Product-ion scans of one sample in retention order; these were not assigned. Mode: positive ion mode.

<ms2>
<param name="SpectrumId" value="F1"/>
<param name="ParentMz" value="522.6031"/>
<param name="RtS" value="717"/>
<masses>133.0811 205.1565 517.1901 520.5709 122.0882 472.5147 503.3216 503.5046 145.9534 165.0843 317.0959 393.1636 520.0581 104.1240 130.1480 307.8014 251.1270 303.1245 258.2774 501.1414 311.1228 123.0897</masses>
<heights>100 97 89 89 81 78 73 72 63 61 59 58 58 56 53 53 50 50 48 48 31 25</heights>
</ms2>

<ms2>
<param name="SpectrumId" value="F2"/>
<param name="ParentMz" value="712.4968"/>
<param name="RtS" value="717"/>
<masses>164.0029 712.4897 120.9578 571.4758 575.5001 648.5729 191.0701 165.0031 467.2877 219.2074 95.0059 239.1753 461.9615 683.8879 333.0828 582.3146 669.4510 321.9110 161.1154 182.0084 413.2083 576.3813</masses>
<heights>100 44 36 33 28 26 24 23 23 23 22 22 22 22 21 21 21 21 20 20 20 19</heights>
</ms2>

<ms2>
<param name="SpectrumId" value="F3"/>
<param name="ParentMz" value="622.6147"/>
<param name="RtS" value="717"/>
<masses>622.6116 311.2940 237.1488 425.7091 193.0498 620.5749 360.7057 511.5049 595.1017 243.9247 226.9591 332.1394 382.3044 313.1897 328.2242 619.4971 182.9813 189.8482 507.3647 619.4277 293.1864 364.3156</masses>
<heights>100 90 47 38 37 36 35 35 35 34 34 34 34 32 30 30 29 29 29 29 29 29</heights>
</ms2>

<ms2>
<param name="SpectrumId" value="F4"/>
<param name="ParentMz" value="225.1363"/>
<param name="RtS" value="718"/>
<masses>210.1100 209.1169 225.1364 212.1368 198.1165 200.1051 208.1108 211.1042 154.0577 91.0300 115.9559 213.1319 96.9316 103.9110 129.0540 167.0765 185.1043 206.8871 183.0870 186.1166 135.9586 130.9414</masses>
<heights>100 87 76 44 33 31 31 30 29 28 27 27 26 26 26 26 25 25 23 23 23 22</heights>
</ms2>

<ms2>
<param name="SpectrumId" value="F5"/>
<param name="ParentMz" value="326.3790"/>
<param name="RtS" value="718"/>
<masses>158.9632 283.1688 137.0555 324.1488 282.2823 128.0679 213.0299 145.0701 141.9740 237.0994 268.2514 324.2635 189.0455 281.3405 225.1887 243.0519 307.1589</masses>
<heights>100 95 93 92 75 74 74 70 69 67 66 61 59 59 52 52 34</heights>
</ms2>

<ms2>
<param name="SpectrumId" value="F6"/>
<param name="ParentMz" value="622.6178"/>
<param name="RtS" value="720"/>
<masses>338.3365 622.6142 158.9579 89.0549 339.3307 69.0681 186.1214 516.4738 165.0889 309.8913 351.2081 264.2661 266.1631 619.3119 188.8866 555.8691 311.2859 319.2383 293.1709 253.0753 285.8464 161.1149</masses>
<heights>100 71 37 35 33 33 33 32 30 30 30 29 29 29 28 28 28 26 26 25 25 24</heights>
</ms2>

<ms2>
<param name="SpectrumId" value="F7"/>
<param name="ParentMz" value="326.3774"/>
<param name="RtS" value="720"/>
<masses>326.3733 279.1718 156.9797 257.1300 324.1448 248.2309 165.9207 269.2752 158.9592 137.0903 225.8666 246.1258 176.0978 324.2129 267.1475 324.3240 130.1680 99.0386 284.1771 184.0777 261.1269 307.1480</masses>
<heights>100 21 20 20 20 19 18 18 18 17 17 17 16 16 16 16 15 14 13 13 13 13</heights>
</ms2>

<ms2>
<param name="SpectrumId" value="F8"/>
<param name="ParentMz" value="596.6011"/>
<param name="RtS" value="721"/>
<masses>596.5930 312.3201 311.2949 341.3536 312.2876 284.2816 234.9568 158.9758 99.1121 213.1578 134.0811 199.1172 330.3242 526.2780 265.9559 150.0658 378.1915 264.2682 431.4211 470.7685 509.3826 238.1576</masses>
<heights>100 75 44 28 24 19 17 16 16 16 15 15 15 15 15 14 14 14 14 14 14 14</heights>
</ms2>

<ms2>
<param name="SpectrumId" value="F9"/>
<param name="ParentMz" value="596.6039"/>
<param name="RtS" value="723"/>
<masses>596.5975 311.2865 313.3222 312.3314 158.9555 99.1120 283.2624 226.9508 156.9850 533.6191 68.9657 353.2284 555.4615 229.1377 412.1403 109.0929 194.1317 209.1175 559.1061 357.1429 578.0146 148.0568</masses>
<heights>100 27 20 19 12 11 10 10 10 10 10 10 10 9 9 9 9 9 9 9 8 8</heights>
</ms2>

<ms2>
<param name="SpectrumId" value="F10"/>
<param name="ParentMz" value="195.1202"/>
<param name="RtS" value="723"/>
<masses>150.1212 122.0880 138.0471 151.1236 153.1105 183.0966 95.0405 166.1541 131.0526 137.1111 160.0914 94.0597 135.0966 182.0925 124.1047 151.0446 181.0837 120.0729 121.0275 155.0665 178.0584 179.0673</masses>
<heights>100 49 49 46 44 44 44 43 42 42 42 40 38 38 37 37 33 33 33 33 32 32</heights>
</ms2>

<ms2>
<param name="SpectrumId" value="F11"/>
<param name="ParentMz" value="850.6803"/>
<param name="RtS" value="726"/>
<masses>422.8488 780.7030 226.9839 160.1943 605.5713 313.2967 407.0546 288.9697 189.1693 217.2137 249.2094 367.3094 285.2812 291.2641 134.1060 387.0462 357.1231 463.3477 848.8611 186.1590 345.9614 734.6288</masses>
<heights>100 100 98 75 75 73 73 72 70 70 69 68 67 67 64 63 62 62 62 60 59 59</heights>
</ms2>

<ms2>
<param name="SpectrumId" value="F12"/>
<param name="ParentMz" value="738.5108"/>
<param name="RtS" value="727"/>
<masses>164.0031 695.4614 738.5078 576.4962 575.5086 734.4703 597.4839 736.4609 736.4941 466.7997 549.4810 429.3022 696.4788 310.1424 435.1425 117.0839 145.1166 413.2061 120.9618 177.1118 291.1914 351.2332</masses>
<heights>100 97 95 52 49 42 38 35 27 23 22 22 21 20 20 20 20 20 19 19 19 19</heights>
</ms2>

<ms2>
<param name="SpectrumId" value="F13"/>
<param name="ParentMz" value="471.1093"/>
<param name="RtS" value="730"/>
<masses>265.9579 471.1067 172.1173 189.0115 193.1616 252.9701 469.1547 231.0773 453.4177 303.2477 156.1375 151.0875 269.0329 469.3250 286.0341 342.0697 177.1094 287.0242 468.2545 173.1103 127.1362 171.0068</masses>
<heights>100 88 57 42 41 38 35 35 33 31 31 30 30 29 28 28 27 27 27 26 26 26</heights>
</ms2>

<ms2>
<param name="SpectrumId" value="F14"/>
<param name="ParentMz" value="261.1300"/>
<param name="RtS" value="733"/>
<masses>175.0592 188.0637 147.0623 61.9995 246.1147 190.0726 245.1154 234.1096 241.0399 248.1382 115.9535 119.0678 215.1199 160.0461 259.1281 133.8507 237.0013 188.1192 212.1306 162.0888 228.8879 121.0823</masses>
<heights>100 46 42 33 32 29 29 28 27 27 26 25 24 22 22 21 20 20 20 18 18 18</heights>
</ms2>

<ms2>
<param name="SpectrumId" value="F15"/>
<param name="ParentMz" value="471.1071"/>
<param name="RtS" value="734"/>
<masses>172.1081 129.9798 469.5032 174.0747 318.7967 130.0057 130.1509 118.0440 238.1468 116.0470 399.1807 83.8703 252.9982 286.0388 217.1279 226.9581 175.1105 361.1913 365.2332 415.8108 435.3253 409.8685</masses>
<heights>100 64 46 40 40 38 38 37 36 36 34 34 33 33 32 32 31 31 29 27 27 27</heights>
</ms2>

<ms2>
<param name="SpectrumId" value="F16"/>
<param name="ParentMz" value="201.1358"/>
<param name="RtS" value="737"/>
<masses>185.1042 167.0667 170.0901 169.0702 172.1104 115.0479 188.1292 184.0997 173.1036 183.0905 171.0934 130.0581 175.1266 100.0759 156.0655 154.0587 159.0874 160.1004 186.0879 186.1165 88.9263 143.9592</masses>
<heights>100 98 77 76 75 74 72 72 69 66 62 48 45 43 41 39 39 36 36 35 33 31</heights>
</ms2>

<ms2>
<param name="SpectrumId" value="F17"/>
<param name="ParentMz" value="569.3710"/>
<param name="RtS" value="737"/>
<masses>569.3756 149.0426 130.0036 284.2637 285.2877 503.3116 196.1735 99.0515 566.6255 567.6348 286.0107 532.4509 311.2968 312.2910 130.0672 494.2871 226.9500 566.4882 567.2082 567.5691 203.0658 341.3490</masses>
<heights>100 40 34 34 33 33 32 31 31 29 29 28 27 27 27 25 24 23 23 23 22 22</heights>
</ms2>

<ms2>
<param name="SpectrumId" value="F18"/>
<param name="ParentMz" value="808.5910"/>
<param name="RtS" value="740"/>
<masses>808.5897 133.0818 184.0699 625.5272 493.3954 311.0754 146.1131 168.7946 745.6526 228.2610 367.1485 493.4643 523.5195 361.1991 481.3767 498.7376 557.7097 616.5017 415.1137 582.9566 738.6933 293.0688</masses>
<heights>100 40 39 39 34 31 29 28 28 25 25 25 25 24 24 24 24 24 23 23 23 23</heights>
</ms2>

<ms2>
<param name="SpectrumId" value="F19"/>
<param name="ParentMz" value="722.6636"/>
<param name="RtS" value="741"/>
<masses>722.6611 719.5649 194.1355 667.6967 291.2355 321.2733 186.1144 396.1211 317.2031 482.3230 505.5036 200.1356 129.9814 266.1712 577.5232 719.7374 331.1584 327.2094 576.5098 580.5076 310.2855 381.2597</masses>
<heights>100 40 22 20 20 20 19 19 18 18 18 18 17 17 17 17 17 17 17 16 16 16</heights>
</ms2>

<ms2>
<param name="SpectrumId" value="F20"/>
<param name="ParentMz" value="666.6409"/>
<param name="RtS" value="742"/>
<masses>264.2654 311.2936 265.2729 166.0883 552.3647 418.7402 131.0647 283.2472 367.2047 158.9601 209.1287 265.2955 608.3876 266.1680 211.1996 607.3959 177.1060 524.4926 147.1053 204.0955 250.2520 268.2950</masses>
<heights>100 61 52 51 48 46 46 45 44 44 44 43 42 40 39 39 37 37 35 35 35 35</heights>
</ms2>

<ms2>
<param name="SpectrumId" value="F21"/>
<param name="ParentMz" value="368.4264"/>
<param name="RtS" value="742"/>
<masses>324.3303 312.2160 278.1307 261.1317 224.1013 174.9890 366.1950 107.0808 172.1059 184.8838 189.0026 341.3036 310.1699 285.2295 325.3263 245.0111 184.9734 182.0733 313.1624 190.9276 324.3797</masses>
<heights>100 83 65 63 55 53 52 48 48 48 47 46 43 42 42 38 36 28 23 22 12</heights>
</ms2>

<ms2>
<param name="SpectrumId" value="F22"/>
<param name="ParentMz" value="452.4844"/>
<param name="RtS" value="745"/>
<masses>222.9732 284.2943 226.2471 256.2541 322.2429 264.9610 340.3512 109.9635 433.2831 101.0489 450.4160 259.9940 129.9823 449.2725 133.0810 158.9634 138.0918 433.3204 371.1676 217.1004</masses>
<heights>100 97 93 93 86 81 78 74 74 72 72 67 66 66 64 64 55 55 53 52</heights>
</ms2>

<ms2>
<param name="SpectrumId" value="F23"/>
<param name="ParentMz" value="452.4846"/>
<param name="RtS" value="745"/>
<masses>452.4807 260.1524 236.9293 256.2617 327.9697 210.9455 322.2480 229.2718 159.1021 173.1361 238.2541 109.0936 284.2639 175.0262 100.1035 342.1832 382.8353 218.9168 338.0590 173.0733 299.1211 450.4773</masses>
<heights>100 21 16 15 15 14 14 14 14 14 14 13 13 12 11 11 11 11 11 10 9 9</heights>
</ms2>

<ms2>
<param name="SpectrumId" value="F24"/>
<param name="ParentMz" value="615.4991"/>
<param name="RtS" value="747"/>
<masses>357.1313 266.7273 302.1501 285.0674 314.2355 286.0728 159.1615 313.2346 213.1430 223.1045 371.9358 127.1280 219.0543 228.2426 415.4693 313.2839 380.4606 163.9592 295.1596 133.1015 613.4954 251.1870</masses>
<heights>100 45 41 38 36 35 34 33 32 32 32 30 30 30 30 28 28 28 28 27 27 27</heights>
</ms2>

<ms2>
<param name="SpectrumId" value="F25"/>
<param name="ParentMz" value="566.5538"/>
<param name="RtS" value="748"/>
<masses>564.8422 165.1492 532.7271 133.1246 135.1574 150.1788 107.1172 219.9591 66.0896 208.1689 102.9548 229.1399 93.0909 151.8932 206.1812 563.8273 202.9650 130.0294 205.1481 400.2543 518.7859 502.6870</masses>
<heights>100 58 54 53 52 51 50 48 47 47 46 46 45 45 45 45 44 43 42 42 42 41</heights>
</ms2>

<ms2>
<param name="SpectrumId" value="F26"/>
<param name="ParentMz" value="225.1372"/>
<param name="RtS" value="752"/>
<masses>208.1474 170.1112 209.1531 197.1382 199.1324 169.1031 184.1293 212.1741 223.1697 126.9844 213.1720 98.9764 157.1122 168.1048 211.1589 117.9791 209.0609 171.9890 198.1397 120.9959 158.1289 172.1456</masses>
<heights>100 80 72 57 50 48 48 48 48 46 45 44 43 43 43 41 41 40 40 40 40 40</heights>
</ms2>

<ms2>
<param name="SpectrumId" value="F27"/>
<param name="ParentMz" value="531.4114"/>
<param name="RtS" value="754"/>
<masses>105.0107 158.9857 473.3567 529.3629 231.9984 242.9688 283.3039 283.9372 206.9871 310.3824 345.0278 109.1127 242.2405 515.6143 365.1752 529.4041 173.0015 146.9261 157.0086 529.4787 104.9912 113.1441</masses>
<heights>100 62 44 40 38 38 38 38 37 37 37 36 36 35 34 34 31 30 29 29 28 28</heights>
</ms2>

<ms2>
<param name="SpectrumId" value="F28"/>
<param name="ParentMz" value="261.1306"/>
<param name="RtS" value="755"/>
<masses>175.0886 187.0839 245.1556 128.0836 250.0714 176.0936 107.9802 231.9122 190.1088 90.0461 162.0414 215.8763 147.0845 162.0819 218.9304 258.1976 122.8441 247.1523 204.1332 188.0977 189.1006 94.9371</masses>
<heights>100 27 19 19 18 18 16 16 15 15 15 15 14 14 14 14 13 13 13 12 12 12</heights>
</ms2>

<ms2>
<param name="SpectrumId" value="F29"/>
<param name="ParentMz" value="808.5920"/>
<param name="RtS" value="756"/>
<masses>749.6364 317.2644 184.0990 337.2643 337.0488 129.1080 146.9953 148.1289 525.4439 70.0662 806.6774 340.7814 626.6426 552.4311 604.6742 492.4649 602.6161 750.6323 341.3619 463.8826 161.1586 306.0214</masses>
<heights>100 86 85 79 68 65 64 63 58 57 56 55 55 54 54 53 53 53 52 52 51 51</heights>
</ms2>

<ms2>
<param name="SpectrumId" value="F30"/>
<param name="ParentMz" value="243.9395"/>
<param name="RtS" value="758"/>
<masses>242.2843 242.1658 72.9231 92.9355 155.0761 107.9581 172.1038 173.0850 213.0966 138.9740 213.1169 158.9828 161.0996 175.1169 200.2133 158.9603 169.1240 198.1663 199.1169 133.9608 156.9847 167.0810</masses>
<heights>100 85 78 76 76 69 67 66 61 60 60 59 56 56 55 54 54 54 52 51 51 51</heights>
</ms2>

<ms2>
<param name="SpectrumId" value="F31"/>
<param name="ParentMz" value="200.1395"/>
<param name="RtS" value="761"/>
<masses>185.1107 169.0730 183.0912 198.1191 184.0722 144.0777 172.1039 109.0607 115.0477 170.0792 156.0829 167.0654 130.0622 175.1240 188.1248 131.0691 159.0950 186.1274 173.1120 50.9651 145.0594 116.9658</masses>
<heights>100 57 57 51 42 37 35 34 34 33 32 32 31 31 31 31 30 30 28 28 28 27</heights>
</ms2>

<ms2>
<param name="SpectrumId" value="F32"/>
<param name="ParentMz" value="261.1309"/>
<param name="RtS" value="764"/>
<masses>175.0556 188.0669 249.1452 221.9915 259.2125 121.0829 176.0670 203.0818 192.0094 234.1093 219.0901 107.0643 248.1305 147.0629 134.0770 131.0760 258.1277 233.1071 202.1502 136.0494 246.1098 247.1238</masses>
<heights>100 39 30 29 28 27 27 27 26 26 22 22 22 21 20 20 20 18 17 17 17 17</heights>
</ms2>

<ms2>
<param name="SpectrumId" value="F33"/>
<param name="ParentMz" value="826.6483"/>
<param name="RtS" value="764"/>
<masses>307.0798 325.0884 285.0966 381.1513 263.0859 279.0859 267.0858 353.1527 382.1615 308.0754 326.0954 284.0780 823.5591 283.0770 289.1370 257.7220 437.2441 438.2239 492.3363 275.1985 335.1507 219.0614</masses>
<heights>100 73 54 47 32 21 20 20 19 19 17 15 15 14 13 13 13 13 12 12 12 12</heights>
</ms2>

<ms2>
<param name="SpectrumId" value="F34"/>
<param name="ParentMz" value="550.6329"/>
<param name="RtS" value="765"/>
<masses>550.6320 313.1787 529.5245 382.0862 548.6077 296.3041 445.2166 129.9835 414.3088 515.0253 230.8633 264.2677 547.4089 381.1844 236.9825 292.2393 423.1758 121.0596 149.0550 298.3362 134.0825 203.1712</masses>
<heights>100 14 6 5 5 5 5 5 5 5 5 4 4 4 4 4 4 4 4 4 4 4</heights>
</ms2>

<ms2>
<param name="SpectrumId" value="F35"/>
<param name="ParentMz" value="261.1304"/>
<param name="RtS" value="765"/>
<masses>175.0582 146.0511 188.0630 132.9950 208.0926 130.0588 186.0694 162.0552 189.0665 148.0609 201.1345 176.0682 235.0782 248.3123 233.1027 234.1183 118.0618 248.1269 244.1103 174.0544 147.0592 249.1227</masses>
<heights>100 58 54 32 31 31 30 30 30 28 28 27 27 27 26 26 26 26 25 25 24 24</heights>
</ms2>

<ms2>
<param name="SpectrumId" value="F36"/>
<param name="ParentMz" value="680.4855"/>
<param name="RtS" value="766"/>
<masses>359.0252 429.0894 663.4721 551.3417 607.3918 221.0822 355.0641 608.4039 664.4543 664.5122 121.0990 245.2213 355.0971 239.0942 290.1920 224.9673 495.2753 615.4996 258.1167 460.9272 208.1328 632.6697</masses>
<heights>100 86 73 72 65 63 55 42 38 38 37 37 37 37 37 36 35 35 35 34 34 33</heights>
</ms2>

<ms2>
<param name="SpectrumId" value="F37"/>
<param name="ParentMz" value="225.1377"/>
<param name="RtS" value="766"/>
<masses>183.0881 210.1138 195.0925 208.1060 198.1104 209.1125 181.1387 198.0903 210.9783 184.1016 211.1228 185.1033 112.0587 180.0772 126.1000 156.0621 171.0880 110.0417 180.0505 142.0632 116.9682 197.0667</masses>
<heights>100 99 70 64 46 41 40 40 38 37 36 35 35 34 33 33 33 33 33 32 31 31</heights>
</ms2>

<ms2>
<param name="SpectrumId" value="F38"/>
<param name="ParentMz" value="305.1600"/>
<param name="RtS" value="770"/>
<masses>113.0736 290.2204 150.1125 203.2003 114.0847 129.0975 233.1546 149.0806 114.8907 197.7965 259.1720 264.2029 289.2134 245.9180 146.0953</masses>
<heights>100 30 27 27 27 24 23 19 18 17 17 16 16 13 10</heights>
</ms2>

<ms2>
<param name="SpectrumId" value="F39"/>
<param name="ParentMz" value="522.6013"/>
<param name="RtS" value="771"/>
<masses>177.1498 445.3112 268.3378 227.2276 138.9240 410.2403 310.1355 386.2444 45.0740 351.0208 459.3303 130.0039 249.9929 329.3386 133.1043 158.9937 201.0747 389.1435 253.9250 476.3983 207.0720 255.9710</masses>
<heights>100 96 81 79 76 76 75 73 72 72 72 70 70 70 69 66 63 61 60 60 58 55</heights>
</ms2>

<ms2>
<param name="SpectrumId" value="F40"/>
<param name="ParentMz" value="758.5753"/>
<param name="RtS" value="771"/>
<masses>184.1012 195.0311 620.6352 102.0893 619.6325 359.1002 195.0526 365.2914 461.9566 233.2073 169.2189 359.2774 94.0751 417.3068 548.4263 103.0870 186.1029 131.1259 381.3602 133.0994 402.2358 104.1179</masses>
<heights>100 52 26 15 15 14 13 13 13 13 12 12 12 12 12 12 11 11 11 11 11 11</heights>
</ms2>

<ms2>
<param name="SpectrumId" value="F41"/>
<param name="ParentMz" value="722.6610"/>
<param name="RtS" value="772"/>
<masses>226.9864 145.1365 406.3364 184.1020 246.1882 337.2902 158.9837 186.1490 161.1613 215.1754 282.9978 298.9174 123.1046 222.1869 251.2371 305.2910 312.3435 319.2240 175.1191 415.4960 442.3979 451.4371</masses>
<heights>100 99 94 87 87 78 75 75 74 73 73 73 71 71 71 71 71 71 70 70 70 69</heights>
</ms2>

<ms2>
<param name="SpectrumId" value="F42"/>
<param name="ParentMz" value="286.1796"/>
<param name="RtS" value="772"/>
<masses>175.0859 186.0837 259.1705 284.1740 171.1268 96.9858 176.0952 217.9837 59.0674 160.0568 186.0568 137.1124 150.1045 219.1721 228.1734 233.9349 189.1008 269.1404 175.9813 114.1002 147.0871</masses>
<heights>100 68 29 25 24 23 22 21 19 18 18 17 17 16 14 14 13 10 7 5 5</heights>
</ms2>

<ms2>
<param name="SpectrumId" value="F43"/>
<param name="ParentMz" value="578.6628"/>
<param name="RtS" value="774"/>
<masses>576.7487 159.0902 245.7365 121.1344 178.1792 577.0641 576.8416 305.2663 147.1475 101.1309 477.3709 536.7519 109.1340 132.1360 406.7750 232.1393 239.2787 575.7360 293.3042 371.2843 461.4372 344.0948</masses>
<heights>100 77 73 71 71 69 63 61 60 58 56 55 54 54 54 52 52 52 51 51 50 46</heights>
</ms2>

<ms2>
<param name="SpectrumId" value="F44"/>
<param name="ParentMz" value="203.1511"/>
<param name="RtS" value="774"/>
<masses>186.1831 160.1647 188.1909 160.1478 173.1765 174.1699 187.1824 144.1169 134.0184 157.1210 174.1871 144.0166 201.2137 158.1222 96.1077 185.1699 185.1538 138.1316 161.1626 171.1472 117.0044 170.1412</masses>
<heights>100 47 47 42 41 40 39 35 32 31 30 29 28 27 26 25 24 24 24 22 22 21</heights>
</ms2>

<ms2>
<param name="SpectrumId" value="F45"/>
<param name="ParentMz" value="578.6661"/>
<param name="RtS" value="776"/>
<masses>117.1335 225.1942 191.1928 449.4783 130.0261 161.1902 129.0884 102.0916 271.3182 330.9706 346.0943 576.5784 426.6570 452.4574 525.3061 459.3958 131.1404 510.4400 576.7312 159.0122 201.0120 267.0544</masses>
<heights>100 98 93 93 91 91 87 81 81 81 81 81 80 80 80 78 76 76 74 72 70 70</heights>
</ms2>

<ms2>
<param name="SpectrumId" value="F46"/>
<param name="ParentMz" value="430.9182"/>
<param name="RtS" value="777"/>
<masses>226.9879 429.2361 263.1908 130.0054 416.3369 311.3506 133.1026 174.1362 180.1208 292.0571 113.0698 243.0985 261.9205 371.3178 429.3259 167.0546 224.0182 428.7539 171.0334 347.2740 301.9772 150.1121</masses>
<heights>100 55 48 45 44 43 42 42 42 42 40 40 40 39 39 38 38 36 34 34 33 32</heights>
</ms2>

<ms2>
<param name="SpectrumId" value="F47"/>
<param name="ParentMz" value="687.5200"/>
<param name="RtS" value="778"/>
<masses>549.4817 619.5243 685.4261 620.5339 529.3818 160.1042 397.8558 177.1147 200.1320 359.0145 615.6746 373.2209 184.0689 650.4058 685.6429 227.0168 433.4402 461.4694 474.9935 134.0881 336.2526 429.0747</masses>
<heights>100 72 42 32 29 27 27 27 27 26 25 25 24 24 23 23 23 23 22 22 21 21</heights>
</ms2>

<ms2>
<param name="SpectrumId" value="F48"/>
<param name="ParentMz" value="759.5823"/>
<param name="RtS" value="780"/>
<masses>184.1035 195.0299 504.3357 620.6334 757.6109 186.1098 58.0536 264.3102 688.5577 223.1387 177.1417 199.1959 438.9512 125.9968 143.0834 601.6182 337.9253 496.4244 247.2183 227.1633 341.2803 597.0756</masses>
<heights>100 52 27 25 22 21 20 20 20 19 19 19 19 19 19 19 18 18 18 18 18 18</heights>
</ms2>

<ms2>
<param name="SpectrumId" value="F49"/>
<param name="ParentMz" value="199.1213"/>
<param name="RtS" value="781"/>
<masses>169.1055 184.1375 185.1447 183.1217 182.1159 168.1030 170.1154 157.0040 113.1487 157.1152 145.1136 195.1224 156.0866 144.0871 154.0882 100.1094 171.1199 197.1315 151.0700 80.0464 128.0779 167.0940</masses>
<heights>100 98 91 52 51 50 48 44 38 38 38 38 33 32 32 31 31 31 30 28 28 27</heights>
</ms2>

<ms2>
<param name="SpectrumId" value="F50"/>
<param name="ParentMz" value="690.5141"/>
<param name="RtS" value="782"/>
<masses>549.5818 619.6305 550.5912 620.6363 688.8050 184.0995 175.1199 105.0109 163.1586 551.5963 402.8883 432.1688 686.7764 462.5619 484.8803 101.0690 133.1039 239.2735 267.1247 347.2859 415.3073 461.5439</masses>
<heights>100 32 26 22 19 19 18 16 16 15 14 13 13 13 13 13 13 12 12 12 12 12</heights>
</ms2>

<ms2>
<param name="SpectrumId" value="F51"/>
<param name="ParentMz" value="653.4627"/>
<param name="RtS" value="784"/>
<masses>177.1380 171.0630 242.9673 209.0425 309.1891 530.4088 377.2362 130.0038 175.9826 137.1530 329.2112 626.4886 651.7576 421.2090 532.4223 447.2819 258.9966 351.2696 650.6215 653.4565 226.9952 448.0229</masses>
<heights>100 79 78 69 69 68 67 64 64 59 57 56 56 53 53 52 49 47 47 47 42 42</heights>
</ms2>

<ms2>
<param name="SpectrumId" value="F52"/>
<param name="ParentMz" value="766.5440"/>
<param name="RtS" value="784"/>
<masses>164.0337 625.6347 626.6274 356.3671 721.6077 764.6527 387.3588 133.1030 762.6286 165.0403 627.6407 195.0391 624.6083 159.1255 318.3526 441.3181 560.4618 394.3093 185.1041 580.6431 489.4536 638.5922</masses>
<heights>100 77 44 37 36 36 33 30 27 24 23 23 23 21 21 21 21 21 21 21 20 20</heights>
</ms2>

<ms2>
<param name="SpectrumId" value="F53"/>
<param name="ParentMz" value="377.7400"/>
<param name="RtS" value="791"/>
<masses>264.2619 370.2545 243.1411 252.1456 337.2064 319.1918 258.0378 161.9548 192.9502 265.2719 285.8975 252.1936 177.0526 250.9339 282.2425 274.2414 309.0415 220.0182 260.0227 261.1507 267.1384 319.8117</masses>
<heights>100 96 88 84 69 67 54 49 44 37 36 36 34 34 34 33 32 32 32 32 32 32</heights>
</ms2>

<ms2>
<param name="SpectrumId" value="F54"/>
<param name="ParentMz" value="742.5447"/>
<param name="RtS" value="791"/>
<masses>601.5197 682.4736 602.5248 263.2329 184.0681 575.4907 245.2189 604.5359 204.0806 720.9363 337.2807 739.5209 207.1331 430.8554 300.2633 481.2994 252.1968 601.5891 341.3061 268.9462 387.1625 552.9380</masses>
<heights>100 36 31 27 21 17 14 14 14 14 14 13 13 13 12 12 12 12 12 12 12 12</heights>
</ms2>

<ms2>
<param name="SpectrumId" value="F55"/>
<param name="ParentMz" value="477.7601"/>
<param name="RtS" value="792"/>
<masses>471.1909 455.2607 388.0019 351.9763 310.9057 369.9863 389.0055 177.1298 354.0042 267.2724 333.1397 459.8181 421.8190 454.7444 201.0596 361.9240 472.2301 421.2308 422.3381 429.7957 216.1432 258.0349</masses>
<heights>100 60 56 50 41 39 38 35 34 34 34 33 32 32 31 31 31 31 31 31 30 30</heights>
</ms2>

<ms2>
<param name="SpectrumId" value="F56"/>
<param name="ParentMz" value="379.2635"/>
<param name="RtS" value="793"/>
<masses>264.2643 379.2609 252.1454 243.1377 258.0356 240.0271 261.1503 210.9650 265.2667 337.2001 370.7571 198.9618 228.9738 370.2556 104.1004 250.9336 262.0265 162.9439 216.9741 192.9512 234.1291 184.0717</masses>
<heights>100 80 76 47 42 36 33 26 26 24 24 23 23 21 20 19 18 17 17 17 17 16</heights>
</ms2>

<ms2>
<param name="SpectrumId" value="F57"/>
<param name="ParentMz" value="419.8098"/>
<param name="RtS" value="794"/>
<masses>336.1682 335.1621 337.1994 339.2184 379.2490 399.2504 377.2486 225.1235 177.9301 340.8691 125.0911 380.2607 208.0735 399.1987 258.0154 352.1831 419.8155 325.1102 334.8535 338.2054 388.2648 167.0174</masses>
<heights>100 88 55 55 48 47 45 45 43 43 42 42 41 41 41 41 40 39 39 39 39 38</heights>
</ms2>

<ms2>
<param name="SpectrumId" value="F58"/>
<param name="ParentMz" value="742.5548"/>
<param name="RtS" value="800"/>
<masses>184.0716 123.1139 474.0076 601.5425 220.9279 683.4666 645.7261 339.2765 194.9895 601.5028 145.9968 576.5147 586.7104 739.5161 380.1869 567.5304 682.5821 464.8220 675.7072 259.2021 683.5344 318.0068</masses>
<heights>100 59 56 55 54 52 51 46 45 45 44 44 43 42 41 41 41 40 39 38 38 37</heights>
</ms2>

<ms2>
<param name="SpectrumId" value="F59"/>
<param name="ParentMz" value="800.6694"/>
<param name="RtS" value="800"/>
<masses>184.0666 620.6262 369.2688 602.5500 676.8143 602.6000 264.2633 609.9322 755.9891 686.7520 757.6147 158.9633 604.6127 129.9823 569.7513 90.9730 520.2936 597.5499 288.9095 185.0702 666.6460 621.5881</masses>
<heights>100 43 39 36 34 30 30 30 29 28 27 27 27 25 25 24 24 24 22 21 21 21</heights>
</ms2>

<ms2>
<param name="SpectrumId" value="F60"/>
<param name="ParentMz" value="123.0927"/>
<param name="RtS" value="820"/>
<masses>107.0661 106.0566 121.0826 93.8748 107.0805</masses>
<heights>100 91 47 33 16</heights>
</ms2>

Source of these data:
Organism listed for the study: Bacteria
Acquired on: maXis
Sample: medium: artificial sputum medium; material: bacterial culture; health: cystic fibrosis; method: maXis LC-MS/MS
Project: CF sputum bacterial isolates
